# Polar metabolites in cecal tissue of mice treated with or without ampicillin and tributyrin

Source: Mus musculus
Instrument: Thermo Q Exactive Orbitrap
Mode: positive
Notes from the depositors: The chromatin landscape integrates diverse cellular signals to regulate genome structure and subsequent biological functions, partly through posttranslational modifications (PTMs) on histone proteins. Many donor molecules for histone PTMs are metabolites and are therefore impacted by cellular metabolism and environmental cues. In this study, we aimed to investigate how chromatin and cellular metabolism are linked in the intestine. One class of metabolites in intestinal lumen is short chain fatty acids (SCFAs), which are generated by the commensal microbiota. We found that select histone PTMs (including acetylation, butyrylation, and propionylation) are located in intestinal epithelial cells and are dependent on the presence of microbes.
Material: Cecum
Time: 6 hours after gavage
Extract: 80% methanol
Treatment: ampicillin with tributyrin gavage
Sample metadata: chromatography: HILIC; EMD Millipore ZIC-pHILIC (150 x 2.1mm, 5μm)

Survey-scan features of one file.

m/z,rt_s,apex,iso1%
251.102,417,7.1e4,-
154.086,417,5.8e4,-
455.116,417,6.6e4,-
172.097,419,1.7e5,-
70.065,419,9.1e4,-
557.301,419,2.4e5,20
578.280,419,1.6e5,-
191.111,421,8.4e4,-
126.055,421,6.7e4,-
562.333,421,6.4e4,67
102.128,423,2.1e5,-
309.087,423,1.3e5,-
117.102,423,7.8e4,-
142.123,423,7.3e4,-
116.107,423,6.9e4,-
148.097,423,6.4e4,-
130.123,423,6.2e4,-
156.102,423,6.1e4,-
690.338,423,7.6e4,-
312.130,425,7.4e5,15
176.038,425,2.4e5,-
79.021,425,1.9e5,-
180.088,425,1.1e5,-
210.080,425,9.9e4,-
213.123,425,9.3e4,-
127.039,425,8.1e4,-
237.135,425,7.6e4,-
152.050,425,7.5e4,-
103.086,425,7.4e4,-
278.223,425,6.9e4,-
115.050,425,6.6e4,-
195.088,425,6.6e4,-
548.318,425,1.2e5,-
541.328,425,6.2e4,63
526.259,425,5.8e4,30
148.043,427,6.7e5,-
114.091,427,4.4e5,-
135.101,427,2.4e5,-
257.114,427,1.9e5,-
172.043,427,1.1e5,-
129.138,427,7.4e4,-
105.110,427,7.0e4,-
771.213,427,1.2e5,43
146.081,429,3.0e5,-
84.056,429,7.6e4,-
477.176,429,9.6e4,18
736.456,429,6.6e4,47
115.069,430,3.2e5,-
60.081,430,1.6e5,-
137.059,430,1.3e5,-
76.039,430,1.3e5,-
372.078,430,7.5e4,-
110.060,430,7.3e4,-
207.159,430,6.5e4,-
332.186,430,5.7e4,-
548.819,431,7.7e4,-
144.066,432,3.1e5,-
61.028,432,8.9e4,-
232.269,432,8.8e4,-
328.152,432,8.1e4,-
101.115,432,7.9e4,-
144.048,432,6.9e4,-
594.254,433,9.6e4,29
160.097,434,1.8e5,-
272.097,434,1.4e5,-
85.027,434,1.3e5,-
62.289,434,1.0e5,-
73.028,434,8.8e4,-
271.598,434,7.3e4,-
461.181,435,3.8e5,20
452.312,435,1.3e5,27
644.313,435,7.2e4,29
58.065,436,6.7e5,-
294.101,436,2.2e5,-
58.064,436,1.9e5,-
57.034,436,1.3e5,-
543.187,436,1.8e5,23
463.301,436,7.4e4,20
603.342,436,5.9e4,32
72.973,438,7.4e5,-
71.049,438,3.8e5,-
173.081,438,3.5e5,-
59.073,438,3.4e5,-
60.081,438,2.0e5,-
61.028,438,1.1e5,-
71.048,438,6.9e4,-
211.137,440,2.9e5,-
59.072,440,1.2e5,-
549.320,440,5.9e5,29
460.276,440,1.4e5,22
112.050,442,3.9e5,-
100.039,442,1.7e5,-
180.102,442,8.7e4,-
463.161,442,6.3e4,20
90.055,444,7.0e5,-
371.167,444,3.4e5,-
258.108,444,3.1e5,-
381.163,444,2.3e5,-
367.141,444,2.3e5,-
88.112,444,2.2e5,-
